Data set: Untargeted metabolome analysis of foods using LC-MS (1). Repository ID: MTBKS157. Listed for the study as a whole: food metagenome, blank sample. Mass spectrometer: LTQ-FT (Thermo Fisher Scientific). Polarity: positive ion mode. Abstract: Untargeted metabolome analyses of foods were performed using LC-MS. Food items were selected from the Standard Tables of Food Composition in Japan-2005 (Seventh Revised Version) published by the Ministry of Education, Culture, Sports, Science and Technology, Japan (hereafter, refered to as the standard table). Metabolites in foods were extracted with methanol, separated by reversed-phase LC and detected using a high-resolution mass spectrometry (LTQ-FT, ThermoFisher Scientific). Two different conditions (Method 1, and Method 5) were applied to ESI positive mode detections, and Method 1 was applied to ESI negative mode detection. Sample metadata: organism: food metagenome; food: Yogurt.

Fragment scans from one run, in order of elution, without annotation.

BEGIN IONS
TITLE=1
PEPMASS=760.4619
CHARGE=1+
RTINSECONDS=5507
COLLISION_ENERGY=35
743.2331 100
639.4111 12
373.3691 5
637.4376 4
725.1894 3
717.0720 3
629.0582 3
417.1689 3
356.8567 2
401.2115 2
309.1941 2
491.3012 2
476.4624 2
721.0862 1
655.5493 1
595.1750 1
580.6474 1
677.5858 1
311.2119 1
600.6013 1
741.0164 1
593.4654 1
END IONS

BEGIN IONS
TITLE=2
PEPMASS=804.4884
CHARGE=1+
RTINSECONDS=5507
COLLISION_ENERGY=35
786.9423 100
787.5571 83
769.4871 13
311.2040 12
393.3000 12
683.5172 12
543.5778 11
665.1525 10
373.2185 9
416.8108 7
507.5822 7
567.4865 7
489.3373 6
471.4380 6
655.3714 6
552.4503 5
351.1552 5
771.4311 5
264.7374 5
633.3140 4
685.1258 4
593.3491 4
681.2724 4
226.9232 4
400.7806 4
225.2280 3
576.8112 3
697.1103 3
758.4335 3
506.5219 3
396.9164 3
357.1314 2
374.8160 2
441.5227 2
403.4424 2
551.4873 2
END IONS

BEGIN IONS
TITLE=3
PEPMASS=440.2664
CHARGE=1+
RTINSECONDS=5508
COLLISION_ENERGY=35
422.3512 100
421.4624 54
404.7864 31
263.0902 13
339.4015 11
295.1285 10
396.8831 10
389.2633 9
241.0492 8
277.1352 8
422.9905 8
284.1308 7
267.1745 7
259.3050 7
137.1674 7
385.0590 7
376.9539 6
408.4830 6
136.0218 6
239.0532 6
175.0689 6
386.8189 6
353.2347 6
149.1389 6
257.2242 5
409.7226 5
379.2000 5
327.1504 5
386.1126 5
391.1875 5
243.1869 5
346.2030 5
298.9283 4
409.0911 4
219.1267 4
278.3128 4
END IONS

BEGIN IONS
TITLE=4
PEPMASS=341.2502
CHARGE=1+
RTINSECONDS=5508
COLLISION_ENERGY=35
325.2899 100
301.2458 10
307.3322 7
249.1602 4
110.9779 4
189.0498 4
326.1144 4
175.0811 3
333.7335 3
251.2433 3
171.0295 2
247.3039 2
259.1657 2
223.1146 2
203.1617 2
108.9586 1
123.1341 1
276.1478 1
213.0944 1
201.0600 1
205.1279 1
293.3152 1
211.1374 1
288.3480 1
END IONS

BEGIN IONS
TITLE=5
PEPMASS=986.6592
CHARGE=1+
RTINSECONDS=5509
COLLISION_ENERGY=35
970.2494 100
443.5444 20
535.2004 18
514.6948 16
574.3068 16
850.8036 13
969.2310 12
290.3442 12
353.1134 6
755.5442 6
397.4514 5
308.2002 5
750.3719 3
END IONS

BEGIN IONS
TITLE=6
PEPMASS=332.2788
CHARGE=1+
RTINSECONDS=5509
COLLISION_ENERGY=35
314.3157 100
315.1179 48
283.2569 26
221.1573 26
133.0781 22
238.0710 14
301.1140 13
261.2741 12
223.1838 11
278.9701 10
139.0015 7
179.1985 7
296.7196 6
234.9539 5
297.3472 4
126.8748 4
150.0637 4
217.2097 4
168.9496 4
254.9225 3
END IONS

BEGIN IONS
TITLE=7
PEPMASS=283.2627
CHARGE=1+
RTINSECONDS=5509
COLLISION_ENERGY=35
265.1503 100
247.2306 32
225.0957 12
135.0467 10
239.1662 9
177.1092 7
241.2827 7
124.9548 6
266.1771 6
122.8946 5
100.8671 5
191.2250 5
148.9964 4
114.9805 3
169.0055 3
151.1074 3
195.2090 2
181.1204 2
209.0935 2
82.9225 2
133.0562 2
142.9628 2
152.8583 2
241.9699 2
183.0086 2
161.0788 1
221.0679 1
206.9507 1
223.0349 1
185.1328 1
155.0110 1
147.1069 1
170.9043 1
107.0006 1
END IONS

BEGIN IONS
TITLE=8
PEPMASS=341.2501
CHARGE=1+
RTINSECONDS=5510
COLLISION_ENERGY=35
325.2891 100
301.3337 16
175.1366 4
213.0114 3
247.1837 3
109.0086 3
111.0925 3
311.9532 3
297.1196 2
307.1438 2
151.0727 2
123.1242 2
164.9832 2
211.0887 2
179.2257 1
294.2481 1
302.1021 1
171.1815 1
134.9874 1
173.1285 1
END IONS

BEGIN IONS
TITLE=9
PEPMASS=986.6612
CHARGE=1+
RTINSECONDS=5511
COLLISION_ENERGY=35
970.7240 100
839.0132 41
951.2964 40
662.3491 36
969.6793 27
359.2045 27
926.6193 17
328.3433 10
END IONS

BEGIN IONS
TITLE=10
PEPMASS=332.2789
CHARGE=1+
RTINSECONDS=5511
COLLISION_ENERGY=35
314.2004 100
315.1461 90
291.3577 40
296.9807 29
241.0302 24
282.9901 23
287.1728 22
227.2388 22
311.2748 18
282.1335 17
233.1620 16
269.0648 16
295.7699 14
301.3023 14
183.1136 14
191.0563 13
254.9302 12
185.1002 12
135.1738 11
288.2038 11
195.9179 9
243.2233 8
151.1593 8
157.0445 8
259.3212 7
206.2269 6
215.1394 6
125.0235 5
221.1638 5
END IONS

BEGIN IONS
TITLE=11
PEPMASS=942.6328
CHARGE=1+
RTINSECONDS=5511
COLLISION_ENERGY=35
925.1321 100
924.0742 44
849.9904 40
555.5231 28
734.4003 28
537.3655 24
925.7647 20
573.1203 20
387.0824 19
475.1933 15
893.5860 13
857.4167 12
264.7497 11
517.2498 11
291.2118 11
308.8383 9
316.6608 8
557.1708 6
888.1345 6
775.4030 6
601.7627 4
END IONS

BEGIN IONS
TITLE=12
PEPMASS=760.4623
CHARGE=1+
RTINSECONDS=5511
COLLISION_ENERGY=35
743.2320 100
373.2392 11
401.2726 6
699.3387 6
655.1935 4
614.2239 4
639.4157 4
505.3494 3
593.1003 3
640.4459 2
417.2022 2
339.3938 2
716.3613 2
507.2972 2
641.5153 2
314.9265 2
722.0338 1
419.1140 1
409.3023 1
653.2822 1
267.2499 1
446.9647 1
503.3490 1
630.5801 1
312.8043 1
706.2879 1
END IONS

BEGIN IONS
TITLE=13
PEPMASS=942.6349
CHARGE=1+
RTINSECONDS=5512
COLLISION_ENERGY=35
925.4235 100
397.1364 22
599.1188 17
836.3428 14
553.0908 13
803.8201 11
441.3022 9
308.9016 9
906.6788 9
905.9468 8
573.5492 8
749.5427 7
513.4436 6
617.5092 5
335.2150 5
483.2167 5
870.1871 5
661.6249 4
291.2592 4
878.7539 4
333.3658 4
704.3550 4
299.1335 4
365.2447 3
352.8993 3
END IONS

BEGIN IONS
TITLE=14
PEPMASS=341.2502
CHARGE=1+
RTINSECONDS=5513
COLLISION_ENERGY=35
325.3848 100
324.7781 13
307.0948 8
301.2335 7
249.1306 5
109.0228 4
175.0251 4
239.1299 3
247.1441 2
312.0442 2
150.8286 2
299.2529 2
305.1413 2
283.2724 2
243.2642 2
144.0587 2
302.0173 1
149.0584 1
326.2445 1
252.1900 1
END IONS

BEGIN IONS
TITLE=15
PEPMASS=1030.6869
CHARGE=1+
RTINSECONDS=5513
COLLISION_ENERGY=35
1013.3843 100
705.3754 23
601.3234 20
648.9792 14
467.3574 11
437.2687 11
889.7131 9
920.1761 7
511.2112 7
895.3861 5
1014.1360 4
335.3448 2
END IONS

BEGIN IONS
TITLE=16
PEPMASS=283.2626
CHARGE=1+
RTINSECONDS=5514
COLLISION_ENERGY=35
265.1959 100
247.2365 39
225.0658 15
135.1784 13
94.9297 7
114.9570 7
238.9448 7
121.0412 7
177.1026 6
207.2297 5
100.9240 5
241.8442 4
221.0706 3
108.9115 3
149.1448 3
169.2072 3
266.0239 3
197.2175 3
163.0293 2
87.0654 2
123.1264 2
132.8875 1
144.9684 1
125.0372 1
179.1580 1
147.0058 1
156.9035 1
213.2557 1
193.0958 1
194.9738 1
END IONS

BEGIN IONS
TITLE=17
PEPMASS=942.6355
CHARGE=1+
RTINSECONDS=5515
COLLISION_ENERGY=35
925.4507 100
335.0658 7
843.6612 7
353.1812 6
466.8346 5
837.3260 4
881.0672 4
926.1430 4
360.8988 4
927.1456 3
589.9848 3
406.4350 3
397.1848 3
573.2756 3
344.3734 2
881.7517 2
685.2590 2
617.3869 2
296.6911 2
672.4473 2
848.0897 1
309.3408 1
529.3047 1
544.2361 1
799.3459 1
386.9738 1
900.8051 1
485.4149 1
END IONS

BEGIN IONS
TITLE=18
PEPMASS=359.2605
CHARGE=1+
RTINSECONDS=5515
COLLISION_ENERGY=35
341.2544 100
251.3172 42
265.3069 9
315.3008 5
233.2639 3
323.3019 2
149.0799 2
135.0758 2
162.9720 1
132.8473 1
271.2437 1
325.6552 1
312.8524 1
205.1824 1
196.8587 1
END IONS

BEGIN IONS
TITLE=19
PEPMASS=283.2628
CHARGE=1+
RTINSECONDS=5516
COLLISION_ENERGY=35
265.2387 100
247.2608 59
225.0309 12
135.0364 8
199.1968 6
165.1162 6
121.0113 6
107.0867 5
100.9539 5
171.0700 4
94.8828 4
151.0993 4
137.0042 4
163.0986 4
138.9871 4
205.0125 4
113.0295 3
176.9686 3
237.2056 3
169.0331 3
196.2262 3
191.0952 3
109.0096 3
143.1262 3
123.1647 2
239.1444 2
82.9561 2
212.8967 2
223.1168 2
181.1281 2
159.1101 2
184.1031 2
266.0762 1
207.1630 1
212.0545 1
255.0765 1
END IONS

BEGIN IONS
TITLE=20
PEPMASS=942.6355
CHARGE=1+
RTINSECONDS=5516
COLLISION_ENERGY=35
884.6018 100
926.3563 93
749.1344 62
925.7147 47
599.2463 39
683.7496 39
291.0298 37
336.3776 31
882.8821 22
425.0385 15
END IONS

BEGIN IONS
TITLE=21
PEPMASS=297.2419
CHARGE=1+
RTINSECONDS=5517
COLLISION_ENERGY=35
279.1541 100
237.2528 8
239.1846 7
197.0992 4
221.2525 4
261.3019 4
255.0793 3
139.0543 2
219.2608 2
203.2154 2
195.0352 1
243.2506 1
189.0771 1
253.2943 1
213.0471 1
211.0978 1
152.8573 1
140.9269 1
END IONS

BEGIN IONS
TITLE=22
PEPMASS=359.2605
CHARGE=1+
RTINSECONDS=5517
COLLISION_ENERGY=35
341.2470 100
251.1660 30
265.3321 9
247.3008 6
323.2462 4
271.2852 4
246.2358 2
328.1696 2
173.2241 1
167.0574 1
122.9327 1
310.1384 1
END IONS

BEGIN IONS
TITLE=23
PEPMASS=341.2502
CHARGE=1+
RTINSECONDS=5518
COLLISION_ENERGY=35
323.2770 100
305.3192 8
295.1923 5
313.3163 5
247.1857 5
173.1352 4
168.9642 4
299.3091 3
223.2384 3
300.7499 3
245.2759 3
211.1151 2
182.9357 2
143.0018 2
157.0068 2
120.9434 2
225.0650 2
297.7717 1
148.8837 1
197.0597 1
229.1024 1
158.9781 1
125.0308 1
END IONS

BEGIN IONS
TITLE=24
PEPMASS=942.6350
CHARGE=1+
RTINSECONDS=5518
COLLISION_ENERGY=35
926.4727 100
925.2864 38
882.0870 25
290.9888 8
391.1426 6
601.3823 6
662.1749 5
800.3001 4
361.0536 4
441.3101 4
794.6069 4
660.6628 3
333.1315 3
397.1850 3
334.8040 3
395.6752 2
534.7792 2
END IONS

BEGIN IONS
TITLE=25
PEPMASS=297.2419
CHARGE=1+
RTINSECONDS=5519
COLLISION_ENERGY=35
279.2551 100
237.2303 8
239.1564 6
221.2202 4
197.0757 4
261.2802 3
211.2056 2
253.0315 2
138.9604 2
251.1214 2
153.0768 2
255.1653 2
126.8910 1
243.2884 1
189.1947 1
155.0558 1
257.1017 1
END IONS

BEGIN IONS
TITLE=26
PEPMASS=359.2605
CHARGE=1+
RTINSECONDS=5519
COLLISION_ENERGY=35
341.3416 100
251.2704 28
265.2952 14
315.2392 4
323.2077 3
247.2499 3
331.2389 1
233.2341 1
259.1780 1
303.1428 1
END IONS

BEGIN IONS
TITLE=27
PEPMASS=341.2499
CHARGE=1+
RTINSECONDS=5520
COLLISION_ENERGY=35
323.2510 100
247.1951 10
305.2344 8
173.1037 6
211.1892 6
295.3140 6
253.0891 4
187.0612 4
313.2766 3
183.0812 3
300.3438 3
169.1320 3
149.0529 3
161.1015 2
176.9027 2
171.1878 2
223.0961 2
121.1161 2
154.9372 2
287.1707 2
163.2137 2
145.0404 1
133.1241 1
108.9411 1
230.8821 1
227.0875 1
END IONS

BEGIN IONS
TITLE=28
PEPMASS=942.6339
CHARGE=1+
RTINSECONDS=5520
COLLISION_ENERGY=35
925.7278 100
926.6118 70
441.4675 10
616.7762 10
907.9020 9
323.2581 8
279.1836 6
882.2642 6
265.1578 6
469.2490 6
557.4871 6
646.4051 6
601.2582 6
379.1570 6
794.6379 6
471.4394 4
335.1430 4
396.8771 4
793.0844 4
845.2284 4
896.2556 3
879.2136 3
485.2130 2
307.8784 2
END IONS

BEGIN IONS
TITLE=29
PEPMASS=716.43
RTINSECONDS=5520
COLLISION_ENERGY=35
699.3489 100
595.2322 12
373.3618 8
439.1470 5
611.3957 4
697.3770 4
670.4343 3
631.0884 3
655.3132 3
401.2570 3
461.0887 2
429.0356 2
403.3356 2
237.9125 2
418.2890 2
551.4856 2
678.1016 2
552.2151 2
627.6956 2
614.0661 2
432.9126 2
592.8124 1
713.5914 1
584.3158 1
567.2869 1
264.9170 1
459.3439 1
355.1913 1
235.1380 1
END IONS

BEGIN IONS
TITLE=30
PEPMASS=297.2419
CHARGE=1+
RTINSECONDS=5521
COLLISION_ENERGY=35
279.2230 100
239.0798 8
237.2194 6
197.1248 4
221.2040 4
261.3055 4
243.1429 3
138.9355 3
219.2285 3
255.1532 3
122.9317 2
225.2794 2
153.0204 1
209.2639 1
253.1574 1
162.9604 1
175.1989 1
END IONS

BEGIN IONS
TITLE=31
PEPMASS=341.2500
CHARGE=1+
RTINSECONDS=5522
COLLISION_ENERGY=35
323.3423 100
173.0271 7
305.3000 7
247.2718 5
187.1612 3
210.9713 2
143.1344 2
270.9066 2
266.1665 2
169.0688 2
158.9875 2
136.9846 2
134.9598 2
295.3504 2
121.0131 2
299.1657 2
209.0508 1
313.2040 1
157.0844 1
277.2153 1
182.8789 1
END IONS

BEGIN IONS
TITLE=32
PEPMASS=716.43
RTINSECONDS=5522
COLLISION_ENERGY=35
699.2079 100
595.3155 13
611.1575 6
655.3449 4
403.1701 4
373.4011 4
614.2883 2
479.3432 2
459.5326 2
419.1172 2
515.5046 2
399.3986 1
688.5627 1
699.8430 1
249.0491 1
END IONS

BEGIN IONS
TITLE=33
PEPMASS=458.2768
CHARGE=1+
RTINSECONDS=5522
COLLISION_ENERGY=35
440.4071 100
386.7109 38
444.0806 37
426.8081 30
441.2293 26
439.3012 24
409.4095 22
390.2040 19
432.2431 17
255.3124 14
347.2541 14
376.1093 13
408.0731 13
207.1283 12
366.1415 8
393.4143 8
291.2046 8
215.1053 8
416.7522 8
359.3197 8
339.1978 7
158.8415 7
216.9777 7
322.1001 6
353.2577 6
423.0240 6
367.4321 6
398.2436 6
428.1642 6
141.1261 6
381.2837 6
352.4361 5
237.2477 5
317.3182 5
328.2160 5
398.9086 5
END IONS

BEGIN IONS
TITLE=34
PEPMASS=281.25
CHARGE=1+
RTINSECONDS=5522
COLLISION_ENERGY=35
263.2997 100
239.1184 38
183.1656 17
223.2296 15
205.0542 12
169.1368 11
139.0438 8
175.0563 6
235.0580 6
161.0903 6
179.0183 6
211.0449 6
249.9168 6
95.0438 5
149.1761 4
265.0034 4
151.0238 4
109.0862 4
227.1016 4
136.9332 4
96.9084 3
202.9810 3
152.9281 3
221.1141 3
225.0565 3
147.1047 2
191.1555 2
187.1723 2
165.1480 2
231.1698 2
145.0496 2
122.9374 2
82.9953 1
240.1133 1
154.9782 1
188.9704 1
END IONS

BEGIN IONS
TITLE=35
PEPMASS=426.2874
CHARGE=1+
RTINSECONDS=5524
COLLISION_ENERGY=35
407.9756 100
368.1202 31
281.3158 26
210.1546 23
357.1146 21
377.0778 17
358.7216 15
155.1068 15
411.2920 15
380.2678 13
179.1662 13
391.3481 13
385.0662 12
257.8078 8
339.3572 8
201.1689 8
245.1499 7
158.8539 7
395.1528 6
381.1123 6
273.9789 6
334.3173 6
372.8867 6
349.0952 5
273.1886 4
336.3453 4
END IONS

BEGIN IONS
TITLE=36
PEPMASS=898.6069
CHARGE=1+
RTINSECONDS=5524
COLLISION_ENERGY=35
881.4012 100
468.9867 9
485.2850 8
309.0807 6
879.9517 5
636.3198 5
730.8328 5
687.5778 5
604.5403 5
749.5493 5
557.3657 4
892.3030 4
807.1606 3
458.8902 3
596.3037 3
342.9516 3
837.7719 3
491.0266 3
317.2360 3
334.8842 3
746.2767 2
466.5492 2
865.8354 2
544.0574 1
758.2783 1
440.9632 1
END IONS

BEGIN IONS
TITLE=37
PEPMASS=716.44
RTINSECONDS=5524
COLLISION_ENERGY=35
699.3395 100
698.7122 26
595.1368 12
373.2037 11
250.9733 4
416.9476 3
611.1870 3
509.2577 2
649.3805 2
395.4465 2
704.2691 2
612.3046 2
579.7724 2
478.2222 2
690.3839 2
505.2794 2
523.4895 2
483.4916 2
593.4230 2
583.6360 2
542.7186 2
681.6356 1
552.1746 1
350.3719 1
462.4456 1
465.1343 1
707.7546 1
643.9710 1
351.3959 1
242.0852 1
601.0864 1
399.3102 1
END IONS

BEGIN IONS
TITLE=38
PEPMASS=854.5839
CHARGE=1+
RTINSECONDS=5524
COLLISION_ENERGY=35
837.1967 100
291.0042 22
827.5560 9
749.2121 7
523.5647 6
724.6554 6
800.3374 6
397.0632 6
782.2789 5
643.3792 4
335.0072 4
808.4968 3
825.6183 3
309.1332 3
327.0741 3
805.5753 2
661.4826 2
511.4957 2
END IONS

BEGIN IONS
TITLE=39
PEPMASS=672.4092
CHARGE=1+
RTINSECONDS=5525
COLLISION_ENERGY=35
655.3334 100
551.1204 25
626.5234 11
653.8417 9
611.3257 6
637.2204 6
567.2459 6
612.4937 4
310.6618 3
627.6470 3
247.0951 3
618.6827 2
463.2093 2
445.4795 2
417.1472 1
195.1013 1
447.4594 1
328.6626 1
END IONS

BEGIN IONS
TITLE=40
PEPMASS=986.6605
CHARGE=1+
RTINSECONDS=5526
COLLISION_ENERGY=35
969.6686 100
535.4335 53
312.2887 16
309.3162 14
531.0142 13
812.1162 7
969.0128 7
946.0919 6
573.2271 6
689.3160 5
925.6643 4
END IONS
